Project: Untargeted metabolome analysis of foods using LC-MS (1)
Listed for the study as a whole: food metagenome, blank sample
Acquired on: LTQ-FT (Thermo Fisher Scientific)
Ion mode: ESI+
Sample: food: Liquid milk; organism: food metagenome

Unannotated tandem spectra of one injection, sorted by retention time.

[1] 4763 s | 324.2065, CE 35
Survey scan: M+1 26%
(212.110, 3) (268.165, 100)

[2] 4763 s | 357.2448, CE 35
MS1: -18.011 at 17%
(111.075, 1) (132.993, 1) (139.005, 1) (150.813, 1) (223.215, 2)
(225.217, 1) (247.120, 5) (251.291, 18) (265.305, 7) (278.137, 1)
(295.874, 2) (310.175, 2) (314.860, 3) (323.339, 1) (341.210, 100)

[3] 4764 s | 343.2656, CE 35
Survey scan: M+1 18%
(307.376, 3) (325.266, 100)

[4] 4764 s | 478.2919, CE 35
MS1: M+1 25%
(337.338, 100) (460.211, 4)

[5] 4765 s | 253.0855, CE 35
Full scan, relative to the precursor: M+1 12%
(109.047, 5) (112.916, 8) (114.909, 5) (122.942, 4) (126.878, 6)
(140.980, 8) (151.016, 91) (154.941, 10) (156.978, 10) (165.111, 23)
(167.096, 15) (174.928, 8) (178.944, 6) (189.165, 7) (195.193, 4)
(196.955, 34) (209.166, 3) (211.123, 8) (225.077, 47) (235.082, 100)
(238.200, 19) (239.161, 3)

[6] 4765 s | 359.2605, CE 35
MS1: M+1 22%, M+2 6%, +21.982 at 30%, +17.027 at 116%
(111.092, 1) (134.870, 2) (146.876, 1) (173.085, 1) (215.114, 1)
(245.094, 1) (251.215, 11) (269.309, 2) (270.949, 1) (289.949, 2)
(313.145, 2) (323.311, 6) (341.274, 100) (341.988, 3)

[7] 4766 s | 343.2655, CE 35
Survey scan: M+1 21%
(307.346, 2) (325.307, 100)

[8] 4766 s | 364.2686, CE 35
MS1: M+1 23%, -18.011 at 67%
(108.969, 19) (120.839, 8) (122.911, 6) (151.014, 9) (202.855, 11)
(237.149, 8) (275.292, 14) (277.177, 8) (286.330, 6) (292.143, 8)
(305.198, 83) (315.127, 16) (318.906, 17) (319.973, 15) (323.079, 10)
(328.983, 9) (333.159, 8) (335.311, 7) (340.040, 6) (346.165, 88)
(347.332, 100) (359.406, 7)

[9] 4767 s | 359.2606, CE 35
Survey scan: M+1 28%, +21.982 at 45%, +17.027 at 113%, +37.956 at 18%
(133.115, 1) (183.121, 2) (191.096, 1) (251.300, 13) (265.256, 8)
(269.154, 2) (273.313, 1) (305.991, 1) (311.222, 3) (315.194, 4)
(323.302, 4) (328.172, 1) (341.193, 100) (341.809, 5)

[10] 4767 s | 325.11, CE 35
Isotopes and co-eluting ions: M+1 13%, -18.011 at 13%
(162.840, 1) (171.015, 2) (193.074, 1) (195.047, 1) (212.166, 4)
(213.239, 1) (247.078, 1) (253.288, 1) (268.143, 100) (269.270, 66)
(271.100, 3) (289.123, 13) (294.820, 1) (296.989, 2) (307.179, 9)
(308.082, 1)

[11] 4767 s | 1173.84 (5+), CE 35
(1817.456, 21) (1874.332, 17) (1918.815, 39) (1919.764, 21) (1934.507, 15)
(1941.296, 13) (1942.275, 59) (1945.846, 13) (1950.910, 16) (1952.883, 24)
(1959.148, 18) (1964.967, 15) (1971.198, 29) (1975.626, 46) (1981.571, 49)
(1984.126, 34) (1985.433, 14) (1988.644, 84) (1992.064, 88) (1993.870, 29)
(1996.195, 100) (1999.937, 14)

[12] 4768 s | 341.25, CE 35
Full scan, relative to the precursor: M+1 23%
(109.062, 1) (121.126, 2) (123.061, 1) (134.952, 1) (143.073, 1)
(146.942, 3) (149.178, 2) (159.030, 2) (163.102, 2) (169.045, 1)
(183.087, 1) (217.020, 3) (231.246, 1) (241.039, 2) (245.108, 1)
(247.311, 4) (305.315, 3) (323.381, 100)

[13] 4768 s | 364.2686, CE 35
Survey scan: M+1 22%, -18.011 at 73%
(105.039, 7) (119.156, 15) (133.147, 5) (134.962, 12) (137.056, 11)
(140.849, 70) (150.881, 10) (163.043, 6) (165.161, 6) (173.124, 6)
(183.141, 18) (185.197, 17) (195.080, 14) (197.150, 22) (203.067, 75)
(260.992, 11) (279.130, 10) (305.276, 100) (345.422, 54) (346.070, 36)
(347.038, 94)

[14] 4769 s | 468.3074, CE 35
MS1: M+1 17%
(184.036, 24) (225.248, 1) (258.273, 1) (405.445, 2) (406.689, 2)
(409.129, 1) (450.426, 100) (451.138, 1)

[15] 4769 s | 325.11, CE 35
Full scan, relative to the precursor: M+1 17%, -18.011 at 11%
(121.152, 2) (122.854, 1) (124.896, 1) (128.903, 1) (131.015, 2)
(137.990, 3) (151.103, 1) (155.149, 2) (157.118, 2) (212.104, 2)
(222.951, 3) (247.095, 4) (249.024, 2) (251.312, 3) (268.149, 100)
(269.261, 99) (271.219, 9) (283.174, 3) (288.259, 3) (289.019, 27)
(297.193, 2) (307.263, 19)

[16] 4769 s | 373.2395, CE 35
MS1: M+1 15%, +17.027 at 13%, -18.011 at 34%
(116.873, 1) (143.040, 2) (154.898, 1) (161.158, 2) (172.925, 4)
(187.149, 2) (197.253, 2) (209.028, 1) (211.197, 3) (223.055, 2)
(235.276, 2) (279.306, 9) (283.324, 100) (284.242, 22) (285.125, 2)
(323.057, 2) (327.276, 7) (328.816, 2) (334.996, 2) (355.234, 33)
(364.221, 3) (366.690, 4)

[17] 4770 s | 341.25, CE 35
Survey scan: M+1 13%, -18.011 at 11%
(121.041, 2) (135.147, 2) (146.923, 1) (148.965, 3) (151.003, 1)
(174.982, 2) (183.051, 1) (217.179, 1) (230.896, 2) (245.003, 3)
(247.294, 8) (276.960, 1) (295.205, 1) (299.311, 2) (305.103, 2)
(306.178, 1) (319.303, 1) (323.242, 100)

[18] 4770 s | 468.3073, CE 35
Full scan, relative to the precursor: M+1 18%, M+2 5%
(183.999, 23) (368.276, 2) (390.763, 1) (427.257, 2) (444.748, 2)
(450.488, 100)

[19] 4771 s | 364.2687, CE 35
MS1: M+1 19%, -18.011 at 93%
(112.917, 4) (118.902, 7) (135.109, 5) (141.158, 4) (141.964, 8)
(153.103, 26) (155.019, 20) (159.094, 7) (161.020, 27) (179.191, 7)
(193.218, 6) (197.163, 19) (207.129, 26) (211.137, 21) (237.220, 5)
(251.089, 23) (277.299, 16) (305.109, 97) (340.160, 15) (346.127, 100)
(347.047, 67) (352.142, 9)

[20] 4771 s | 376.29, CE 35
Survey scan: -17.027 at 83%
(128.867, 11) (137.083, 5) (147.078, 8) (152.981, 6) (155.051, 4)
(193.154, 15) (225.120, 12) (227.072, 7) (243.200, 20) (269.279, 9)
(273.878, 9) (280.191, 20) (307.269, 6) (312.357, 6) (316.173, 8)
(327.090, 48) (327.800, 8) (335.102, 22) (341.321, 100) (344.890, 24)
(358.312, 73) (359.111, 38)

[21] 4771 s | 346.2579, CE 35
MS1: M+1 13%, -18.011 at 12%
(89.092, 12) (122.979, 12) (135.141, 15) (137.087, 14) (143.082, 14)
(190.963, 71) (193.028, 13) (197.064, 13) (199.192, 13) (203.170, 11)
(207.185, 15) (219.000, 11) (225.219, 20) (253.014, 18) (275.207, 60)
(279.280, 29) (293.314, 30) (297.243, 47) (310.365, 30) (311.028, 16)
(328.274, 100) (329.005, 27)

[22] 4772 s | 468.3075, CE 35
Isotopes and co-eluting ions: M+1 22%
(184.063, 19) (227.859, 1) (241.096, 4) (450.473, 100) (451.470, 4)

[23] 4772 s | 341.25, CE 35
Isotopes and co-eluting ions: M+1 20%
(120.889, 3) (135.131, 4) (143.006, 1) (146.962, 2) (161.098, 1)
(175.048, 1) (231.099, 2) (271.175, 1) (305.198, 4) (323.242, 100)

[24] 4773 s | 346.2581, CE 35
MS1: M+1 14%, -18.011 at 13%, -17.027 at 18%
(106.896, 10) (109.103, 14) (123.121, 16) (135.125, 17) (169.179, 12)
(181.017, 17) (182.877, 13) (190.889, 58) (211.170, 20) (218.207, 11)
(249.262, 16) (257.155, 30) (269.241, 10) (271.211, 16) (275.337, 56)
(279.187, 16) (286.044, 16) (297.239, 33) (310.056, 16) (311.313, 20)
(328.306, 64) (329.294, 100)

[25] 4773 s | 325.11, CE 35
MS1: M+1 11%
(120.884, 2) (126.904, 3) (159.036, 2) (211.015, 2) (236.917, 5)
(243.192, 1) (244.118, 1) (265.169, 4) (266.973, 6) (268.089, 29)
(269.152, 100) (271.037, 1) (284.322, 1) (289.083, 4) (307.305, 11)

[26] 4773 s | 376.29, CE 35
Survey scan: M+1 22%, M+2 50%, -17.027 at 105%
(112.907, 7) (124.844, 6) (150.913, 39) (181.004, 5) (184.857, 13)
(196.928, 14) (205.198, 6) (211.188, 8) (219.038, 23) (267.171, 10)
(285.032, 16) (286.986, 14) (291.211, 11) (295.328, 6) (323.189, 8)
(327.135, 47) (335.019, 5) (341.380, 100) (346.780, 10) (355.316, 5)
(358.080, 27) (359.294, 50)

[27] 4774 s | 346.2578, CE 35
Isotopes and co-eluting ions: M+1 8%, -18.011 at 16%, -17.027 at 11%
(110.991, 49) (116.862, 9) (123.037, 21) (172.964, 13) (183.048, 13)
(190.928, 100) (227.078, 39) (257.284, 39) (267.999, 77) (275.272, 87)
(279.230, 94) (292.995, 11) (305.260, 43) (311.205, 60) (315.005, 20)
(326.334, 56) (328.019, 10)

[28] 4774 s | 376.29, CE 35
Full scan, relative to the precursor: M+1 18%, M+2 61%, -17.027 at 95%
(151.067, 26) (152.833, 4) (187.126, 6) (188.916, 8) (192.864, 7)
(196.942, 4) (211.221, 6) (230.818, 6) (263.248, 8) (273.082, 16)
(296.016, 4) (301.969, 4) (320.262, 4) (327.240, 16) (328.686, 12)
(341.269, 100) (342.331, 4) (344.868, 17) (348.172, 11) (358.314, 28)
(358.984, 66) (361.872, 6)

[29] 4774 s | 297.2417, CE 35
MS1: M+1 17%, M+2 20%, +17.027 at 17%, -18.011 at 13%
(109.109, 1) (137.084, 2) (153.093, 2) (184.992, 1) (191.135, 4)
(205.102, 1) (221.256, 3) (233.268, 5) (237.157, 7) (239.120, 13)
(261.212, 9) (279.223, 100)

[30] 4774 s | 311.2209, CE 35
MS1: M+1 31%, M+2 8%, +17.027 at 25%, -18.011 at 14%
(110.921, 2) (141.043, 4) (153.077, 1) (167.132, 3) (168.995, 2)
(179.141, 1) (180.978, 2) (182.842, 3) (194.977, 2) (197.147, 2)
(209.152, 2) (210.998, 2) (219.156, 1) (223.064, 2) (251.768, 3)
(253.126, 7) (275.171, 21) (280.218, 1) (293.201, 100) (293.858, 2)
(302.230, 1)

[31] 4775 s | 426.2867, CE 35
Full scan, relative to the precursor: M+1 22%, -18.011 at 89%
(168.835, 5) (202.098, 21) (215.241, 8) (220.988, 8) (237.903, 5)
(239.269, 3) (291.266, 5) (310.895, 3) (327.376, 7) (351.430, 5)
(354.215, 9) (357.199, 6) (366.323, 7) (367.680, 6) (373.248, 26)
(377.325, 4) (384.165, 9) (398.224, 11) (404.991, 7) (408.090, 100)
(409.159, 25) (411.393, 3)

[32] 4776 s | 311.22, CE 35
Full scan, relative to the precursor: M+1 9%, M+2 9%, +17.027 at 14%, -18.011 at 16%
(110.854, 2) (141.065, 2) (157.805, 4) (160.809, 5) (168.905, 3)
(170.031, 2) (181.782, 4) (185.074, 3) (187.085, 2) (199.098, 2)
(211.256, 4) (213.122, 5) (225.048, 3) (239.042, 2) (241.068, 2)
(247.307, 4) (252.713, 3) (264.819, 3) (275.243, 27) (283.200, 2)
(285.070, 2) (293.192, 100)

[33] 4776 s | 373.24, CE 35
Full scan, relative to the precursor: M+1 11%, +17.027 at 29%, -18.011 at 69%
(146.817, 24) (215.094, 38) (257.092, 31) (279.311, 33) (296.081, 20)
(327.803, 19) (355.271, 100)

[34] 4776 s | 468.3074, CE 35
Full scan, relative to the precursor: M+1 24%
(182.229, 2) (183.963, 22) (185.023, 2) (265.236, 1) (286.332, 1)
(297.268, 1) (307.334, 2) (371.125, 1) (415.405, 2) (433.091, 2)
(451.463, 100)

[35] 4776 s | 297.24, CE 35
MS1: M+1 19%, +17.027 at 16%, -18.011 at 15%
(95.111, 1) (122.956, 2) (125.043, 1) (153.126, 1) (185.148, 2)
(193.054, 2) (197.077, 4) (209.135, 2) (211.150, 1) (216.137, 1)
(219.097, 4) (225.012, 4) (237.162, 3) (239.128, 10) (243.207, 2)
(248.928, 2) (251.173, 2) (253.179, 2) (261.295, 2) (279.259, 100)
(281.269, 1) (288.172, 5)

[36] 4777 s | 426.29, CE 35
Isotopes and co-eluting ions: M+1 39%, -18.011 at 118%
(197.116, 16) (215.217, 9) (247.073, 16) (248.218, 10) (281.141, 37)
(295.136, 11) (306.810, 29) (309.020, 16) (314.306, 7) (352.932, 37)
(391.367, 12) (407.389, 37) (408.224, 100)

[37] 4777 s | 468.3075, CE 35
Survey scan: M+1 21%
(183.999, 27) (185.236, 4) (280.126, 5) (451.466, 100)

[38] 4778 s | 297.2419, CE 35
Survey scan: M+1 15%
(143.102, 1) (154.987, 2) (197.169, 5) (199.164, 2) (209.173, 1)
(210.854, 2) (213.172, 3) (226.995, 1) (237.181, 3) (239.222, 16)
(243.176, 5) (251.233, 3) (251.858, 1) (255.180, 5) (257.196, 2)
(261.129, 3) (269.053, 2) (279.249, 100) (281.195, 1) (288.323, 1)

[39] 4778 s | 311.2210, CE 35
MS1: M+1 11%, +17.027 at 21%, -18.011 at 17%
(94.929, 3) (152.852, 1) (167.155, 4) (178.941, 2) (181.113, 1)
(195.202, 3) (205.813, 2) (207.250, 3) (211.174, 3) (227.205, 3)
(232.816, 1) (239.269, 1) (253.267, 2) (261.228, 1) (265.306, 2)
(267.177, 5) (275.158, 20) (293.099, 100)

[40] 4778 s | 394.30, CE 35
(123.037, 15) (185.956, 17) (249.976, 42) (271.078, 100) (327.180, 26)
(341.238, 45) (352.016, 10) (374.289, 61) (375.761, 93) (377.269, 83)

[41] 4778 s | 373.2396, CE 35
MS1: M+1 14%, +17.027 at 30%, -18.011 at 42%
(172.995, 3) (182.957, 6) (200.881, 2) (208.112, 3) (227.189, 2)
(239.169, 3) (242.875, 9) (255.218, 3) (261.134, 2) (265.261, 17)
(279.286, 8) (281.161, 9) (283.215, 100) (284.161, 21) (296.902, 3)
(319.348, 3) (327.066, 8) (337.295, 9) (342.209, 4) (355.182, 64)
(356.253, 3) (363.700, 6)

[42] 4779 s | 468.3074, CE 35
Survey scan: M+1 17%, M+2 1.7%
(184.121, 20) (185.125, 2) (257.931, 1) (385.103, 1) (450.404, 21)
(451.403, 100)

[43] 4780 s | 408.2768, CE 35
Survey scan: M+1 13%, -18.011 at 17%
(227.274, 11) (230.998, 8) (251.110, 6) (264.892, 6) (267.270, 12)
(276.909, 11) (283.356, 6) (290.286, 27) (323.127, 6) (323.791, 12)
(329.302, 9) (339.114, 6) (342.926, 5) (359.676, 7) (372.774, 7)
(390.366, 100)

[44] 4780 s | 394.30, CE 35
(188.223, 11) (193.854, 15) (200.172, 37) (221.857, 33) (233.222, 8)
(243.176, 16) (251.294, 25) (258.246, 13) (271.140, 6) (282.229, 12)
(291.265, 15) (297.348, 6) (306.107, 8) (311.250, 27) (318.228, 9)
(331.353, 36) (341.410, 11) (350.896, 35) (370.316, 29) (375.909, 67)
(377.283, 100) (379.113, 8)

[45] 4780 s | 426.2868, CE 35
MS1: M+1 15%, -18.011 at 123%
(281.282, 47) (324.312, 18) (366.264, 15) (381.050, 25) (408.343, 100)

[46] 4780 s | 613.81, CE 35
(244.135, 3) (275.746, 6) (281.086, 2) (300.240, 9) (360.916, 12)
(400.477, 3) (409.714, 7) (491.240, 3) (497.327, 3) (522.952, 5)
(538.674, 3) (553.011, 5) (568.868, 7) (578.143, 16) (595.347, 42)
(596.260, 100) (597.133, 13)

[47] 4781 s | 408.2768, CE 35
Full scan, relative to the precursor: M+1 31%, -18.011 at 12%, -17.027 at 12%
(149.049, 13) (183.018, 4) (239.070, 17) (242.883, 9) (271.000, 10)
(289.810, 13) (305.087, 8) (317.295, 52) (327.354, 12) (340.982, 38)
(358.669, 10) (359.299, 20) (362.386, 14) (372.656, 23) (373.429, 33)
(390.011, 100) (390.984, 57)

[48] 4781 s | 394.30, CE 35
(123.100, 4) (151.049, 15) (157.883, 16) (226.971, 4) (267.222, 6)
(268.821, 15) (284.259, 17) (286.180, 5) (306.310, 8) (308.369, 4)
(318.112, 14) (335.243, 6) (341.074, 16) (345.232, 50) (345.865, 3)
(348.212, 5) (349.219, 16) (350.997, 9) (359.165, 4) (363.094, 16)
(376.126, 100) (377.406, 56)

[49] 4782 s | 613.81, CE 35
(312.990, 17) (314.358, 25) (409.332, 7) (455.031, 12) (509.024, 7)
(510.315, 13) (524.589, 12) (535.285, 15) (568.218, 19) (569.795, 20)
(581.720, 20) (595.718, 100) (596.563, 53)

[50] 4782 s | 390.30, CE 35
(151.101, 2) (191.099, 1) (341.257, 100) (355.428, 2) (359.225, 11)
(372.284, 6) (373.110, 4) (380.871, 1)

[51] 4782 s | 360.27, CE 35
(121.058, 37) (168.931, 7) (177.059, 25) (180.979, 22) (185.165, 10)
(214.074, 27) (226.820, 13) (233.205, 5) (235.167, 11) (267.057, 6)
(275.050, 20) (289.265, 16) (329.230, 10) (332.358, 7) (342.200, 100)

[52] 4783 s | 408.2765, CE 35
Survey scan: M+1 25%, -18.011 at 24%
(146.810, 29) (149.161, 39) (159.017, 34) (194.989, 48) (198.973, 39)
(225.280, 25) (263.240, 38) (265.315, 82) (286.750, 26) (305.114, 44)
(308.368, 36) (318.817, 94) (336.248, 40) (341.373, 100) (345.351, 31)
(354.883, 32) (359.364, 26) (365.137, 27) (368.082, 44) (373.097, 46)
(389.914, 73) (399.111, 44)

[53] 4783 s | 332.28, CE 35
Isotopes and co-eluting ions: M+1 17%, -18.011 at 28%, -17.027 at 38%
(112.937, 56) (149.094, 13) (180.872, 14) (189.002, 13) (191.089, 33)
(209.229, 36) (219.137, 39) (223.210, 21) (254.216, 11) (261.160, 8)
(279.215, 28) (283.087, 75) (287.269, 26) (297.180, 39) (305.079, 50)
(315.248, 100)

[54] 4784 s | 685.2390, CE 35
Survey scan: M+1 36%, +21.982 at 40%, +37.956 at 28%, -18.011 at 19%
(397.352, 63) (430.225, 20) (641.318, 35) (644.091, 100) (648.954, 91)

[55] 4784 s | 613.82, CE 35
(252.315, 8) (312.786, 9) (357.420, 12) (409.187, 12) (465.185, 6)
(483.777, 15) (491.506, 10) (495.407, 5) (526.980, 12) (541.352, 7)
(570.135, 14) (577.743, 4) (582.292, 20) (583.175, 10) (595.690, 47)
(596.306, 100)

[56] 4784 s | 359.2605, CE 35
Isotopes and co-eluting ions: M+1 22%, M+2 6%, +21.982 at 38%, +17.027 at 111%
(135.107, 4) (136.977, 4) (193.218, 14) (195.248, 7) (209.225, 9)
(213.225, 4) (225.202, 11) (235.142, 13) (248.256, 5) (252.206, 23)
(253.202, 10) (270.880, 4) (287.016, 4) (288.236, 8) (293.117, 13)
(300.849, 12) (304.130, 4) (310.367, 9) (311.078, 18) (329.243, 9)
(342.194, 100) (343.065, 10)

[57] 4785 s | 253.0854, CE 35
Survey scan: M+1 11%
(78.972, 5) (96.993, 8) (109.930, 12) (126.937, 14) (128.935, 7)
(151.061, 43) (152.126, 13) (165.091, 21) (169.139, 6) (179.026, 6)
(197.150, 24) (206.961, 11) (209.186, 19) (211.112, 19) (217.194, 29)
(221.134, 12) (225.112, 6) (231.892, 5) (235.216, 100) (238.020, 23)
(238.879, 8) (240.195, 6)

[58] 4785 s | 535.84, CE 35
(294.007, 53) (295.293, 56) (304.916, 27) (333.401, 41) (345.329, 22)
(353.326, 29) (362.213, 54) (378.026, 19) (384.154, 75) (419.316, 22)
(480.341, 43) (489.044, 100) (490.450, 22) (505.699, 15) (508.499, 47)
(512.617, 32) (514.222, 27) (517.444, 35) (518.083, 76) (521.544, 15)

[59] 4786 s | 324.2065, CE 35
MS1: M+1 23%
(212.133, 3) (268.128, 100) (306.213, 2)

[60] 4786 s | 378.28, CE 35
(145.118, 5) (154.902, 18) (159.170, 7) (193.142, 14) (217.260, 10)
(282.258, 8) (337.085, 6) (350.938, 9) (360.801, 100)
